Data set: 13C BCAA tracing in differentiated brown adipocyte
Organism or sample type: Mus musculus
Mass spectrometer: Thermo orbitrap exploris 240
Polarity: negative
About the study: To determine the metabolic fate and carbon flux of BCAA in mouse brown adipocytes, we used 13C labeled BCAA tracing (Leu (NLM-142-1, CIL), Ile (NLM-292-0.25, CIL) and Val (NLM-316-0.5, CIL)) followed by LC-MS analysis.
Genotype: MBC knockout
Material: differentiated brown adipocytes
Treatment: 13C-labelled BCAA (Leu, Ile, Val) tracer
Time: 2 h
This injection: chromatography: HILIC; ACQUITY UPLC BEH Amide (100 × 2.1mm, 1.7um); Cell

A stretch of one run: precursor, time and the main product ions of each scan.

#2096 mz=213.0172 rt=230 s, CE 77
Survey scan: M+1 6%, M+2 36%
{"productMz": [61.988, 82.981, 85.041, 106.919, 113.036, 117.092, 123.056, 168.990, 170.938, 197.993, 210.904, 213.016],
 "height": [100, 27, 50, 28, 67, 28, 47, 48, 33, 89, 28, 42]}

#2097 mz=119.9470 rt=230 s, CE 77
{"productMz": [45.994, 61.988, 79.957, 119.947],
 "height": [4, 100, 4, 5]}

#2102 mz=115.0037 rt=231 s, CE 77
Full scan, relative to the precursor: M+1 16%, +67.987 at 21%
{"productMz": [41.003, 43.019, 44.998, 71.014, 71.050, 87.009, 115.004],
 "height": [16, 9, 8, 100, 4, 7, 39]}

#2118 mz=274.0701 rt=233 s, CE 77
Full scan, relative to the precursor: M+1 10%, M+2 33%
{"productMz": [58.615, 61.988, 119.947, 219.471],
 "height": [33, 100, 33, 31]}

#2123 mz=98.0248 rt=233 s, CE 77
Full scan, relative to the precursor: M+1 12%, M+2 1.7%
{"productMz": [61.988, 98.025],
 "height": [1, 100]}

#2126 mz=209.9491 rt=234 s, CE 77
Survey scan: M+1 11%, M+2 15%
{"productMz": [61.988, 209.949],
 "height": [100, 24]}

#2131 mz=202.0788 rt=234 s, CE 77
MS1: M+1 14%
{"productMz": [59.014, 60.017, 61.988, 96.046, 159.033],
 "height": [100, 5, 17, 6, 5]}

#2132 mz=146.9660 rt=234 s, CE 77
{"productMz": [45.993, 61.988],
 "height": [3, 100]}

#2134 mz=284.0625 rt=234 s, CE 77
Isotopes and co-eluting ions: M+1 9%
{"productMz": [57.976, 61.988],
 "height": [12, 100]}

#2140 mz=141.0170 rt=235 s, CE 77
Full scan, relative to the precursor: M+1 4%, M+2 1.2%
{"productMz": [59.014],
 "height": [100]}

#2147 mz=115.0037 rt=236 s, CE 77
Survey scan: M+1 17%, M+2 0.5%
{"productMz": [41.003, 43.019, 44.998, 71.014, 71.050, 87.009, 115.004],
 "height": [12, 8, 9, 100, 4, 4, 46]}

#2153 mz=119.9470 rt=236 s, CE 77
{"productMz": [45.994, 61.988, 79.958, 119.947],
 "height": [3, 100, 4, 5]}

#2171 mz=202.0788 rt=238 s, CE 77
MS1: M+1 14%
{"productMz": [49.074, 59.014, 61.988, 82.938, 96.034, 166.064],
 "height": [5, 100, 26, 4, 5, 5]}

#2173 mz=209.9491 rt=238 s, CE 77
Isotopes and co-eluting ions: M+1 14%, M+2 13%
{"productMz": [61.988, 209.949],
 "height": [100, 25]}

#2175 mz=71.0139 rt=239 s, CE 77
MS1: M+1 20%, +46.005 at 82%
{"productMz": [40.763, 41.003, 43.019, 44.998, 48.042, 65.220, 66.067, 67.620, 68.294, 71.014],
 "height": [2, 17, 5, 4, 2, 2, 2, 2, 2, 100]}

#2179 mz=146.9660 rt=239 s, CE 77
{"productMz": [61.988],
 "height": [100]}

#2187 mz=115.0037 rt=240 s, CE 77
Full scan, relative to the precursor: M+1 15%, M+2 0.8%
{"productMz": [41.003, 43.019, 44.998, 71.014, 87.009, 115.004],
 "height": [12, 8, 9, 100, 4, 44]}

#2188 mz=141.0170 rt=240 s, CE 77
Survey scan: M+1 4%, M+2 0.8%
{"productMz": [59.014],
 "height": [100]}

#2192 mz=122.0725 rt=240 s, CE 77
{"productMz": [58.029, 61.021, 61.988, 76.040, 79.957, 94.030, 94.981, 122.073],
 "height": [3, 12, 79, 100, 12, 4, 5, 30]}

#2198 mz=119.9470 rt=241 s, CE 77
{"productMz": [61.988, 119.947],
 "height": [100, 5]}

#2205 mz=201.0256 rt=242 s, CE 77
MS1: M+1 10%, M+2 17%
{"productMz": [59.014, 61.988, 157.036, 201.026],
 "height": [100, 8, 6, 12]}

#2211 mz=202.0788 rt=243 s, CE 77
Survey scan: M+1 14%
{"productMz": [59.014, 61.988, 161.012, 163.804, 169.042],
 "height": [100, 29, 6, 4, 4]}

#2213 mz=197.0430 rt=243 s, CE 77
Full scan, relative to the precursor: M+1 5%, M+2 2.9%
{"productMz": [61.988, 126.056, 134.865, 178.984],
 "height": [100, 3, 5, 6]}

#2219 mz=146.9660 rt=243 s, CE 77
{"productMz": [61.988],
 "height": [100]}

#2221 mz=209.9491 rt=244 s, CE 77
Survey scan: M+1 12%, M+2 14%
{"productMz": [61.988, 209.949],
 "height": [100, 26]}

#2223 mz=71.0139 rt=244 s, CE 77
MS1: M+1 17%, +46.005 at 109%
{"productMz": [40.408, 41.003, 41.883, 41.964, 42.180, 43.019, 44.014, 44.866, 53.003, 61.186, 61.205, 64.855, 67.900, 69.478, 71.014],
 "height": [2, 18, 2, 2, 3, 3, 4, 2, 5, 2, 2, 2, 2, 2, 100]}

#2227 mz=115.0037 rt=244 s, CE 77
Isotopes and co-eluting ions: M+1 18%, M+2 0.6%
{"productMz": [41.003, 43.019, 44.998, 71.014, 87.009, 115.004],
 "height": [11, 8, 9, 100, 4, 47]}

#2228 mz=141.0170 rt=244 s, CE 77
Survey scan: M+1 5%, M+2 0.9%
{"productMz": [59.014],
 "height": [100]}

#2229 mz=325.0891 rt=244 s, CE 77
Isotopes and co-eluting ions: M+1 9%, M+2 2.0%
{"productMz": [61.988],
 "height": [100]}

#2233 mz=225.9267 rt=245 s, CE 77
{"productMz": [61.988, 225.927],
 "height": [100, 16]}

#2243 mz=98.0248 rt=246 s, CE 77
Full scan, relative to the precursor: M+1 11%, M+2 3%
{"productMz": [61.988, 98.025],
 "height": [1, 100]}

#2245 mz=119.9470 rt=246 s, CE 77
{"productMz": [45.993, 61.988, 119.947],
 "height": [3, 100, 7]}

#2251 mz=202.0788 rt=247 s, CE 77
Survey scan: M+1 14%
{"productMz": [59.014, 61.988, 127.123, 137.942, 140.889, 159.034, 174.993],
 "height": [100, 26, 3, 3, 3, 6, 5]}

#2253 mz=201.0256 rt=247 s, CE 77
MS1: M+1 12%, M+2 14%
{"productMz": [59.014, 61.988, 157.036, 201.026],
 "height": [100, 6, 6, 12]}

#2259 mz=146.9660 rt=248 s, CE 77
{"productMz": [45.993, 61.988],
 "height": [3, 100]}

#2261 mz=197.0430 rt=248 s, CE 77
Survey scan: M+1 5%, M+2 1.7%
{"productMz": [45.994, 61.988, 134.866, 178.984],
 "height": [3, 100, 4, 7]}

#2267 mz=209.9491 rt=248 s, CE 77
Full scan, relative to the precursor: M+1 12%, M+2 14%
{"productMz": [61.988, 78.959, 152.996, 209.949],
 "height": [100, 3, 3, 28]}

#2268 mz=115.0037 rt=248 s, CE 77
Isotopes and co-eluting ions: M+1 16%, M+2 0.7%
{"productMz": [41.003, 43.019, 44.998, 71.014, 87.009, 115.004],
 "height": [14, 10, 9, 100, 3, 40]}

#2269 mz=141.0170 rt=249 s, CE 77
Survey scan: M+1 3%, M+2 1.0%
{"productMz": [59.014],
 "height": [100]}

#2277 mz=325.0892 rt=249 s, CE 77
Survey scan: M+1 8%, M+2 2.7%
{"productMz": [61.988],
 "height": [100]}

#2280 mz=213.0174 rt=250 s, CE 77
{"productMz": [61.988, 78.919, 80.965, 89.921, 102.947, 110.976, 118.942, 130.088, 132.868, 151.026],
 "height": [100, 13, 32, 8, 14, 13, 14, 9, 10, 30]}

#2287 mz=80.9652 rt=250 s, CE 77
{"productMz": [63.963, 80.965],
 "height": [1, 100]}

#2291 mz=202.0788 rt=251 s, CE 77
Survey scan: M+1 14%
{"productMz": [59.014, 61.018, 61.988, 129.056, 141.139, 174.992, 192.230],
 "height": [100, 5, 18, 4, 3, 4, 3]}

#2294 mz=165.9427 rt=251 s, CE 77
{"productMz": [45.994, 61.988, 80.965, 85.041, 101.981, 136.017],
 "height": [5, 100, 5, 6, 30, 8]}

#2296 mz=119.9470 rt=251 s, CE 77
{"productMz": [45.994, 61.988, 119.947],
 "height": [4, 100, 7]}

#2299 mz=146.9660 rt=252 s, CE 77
{"productMz": [45.993, 61.988],
 "height": [3, 100]}

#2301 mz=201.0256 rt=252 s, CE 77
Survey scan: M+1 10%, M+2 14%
{"productMz": [59.014, 61.988, 157.036, 201.026],
 "height": [100, 7, 6, 11]}

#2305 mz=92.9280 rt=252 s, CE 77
{"productMz": [42.032, 49.220, 56.850, 77.361, 92.928],
 "height": [7, 6, 6, 6, 100]}

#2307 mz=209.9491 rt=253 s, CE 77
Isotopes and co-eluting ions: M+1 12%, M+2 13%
{"productMz": [61.988, 152.996, 209.949],
 "height": [100, 4, 32]}

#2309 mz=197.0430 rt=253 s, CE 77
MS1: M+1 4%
{"productMz": [61.988, 126.056, 134.865, 178.984],
 "height": [100, 4, 7, 8]}

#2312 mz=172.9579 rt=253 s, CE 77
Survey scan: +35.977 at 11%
{"productMz": [76.970, 154.948, 172.958],
 "height": [28, 100, 10]}
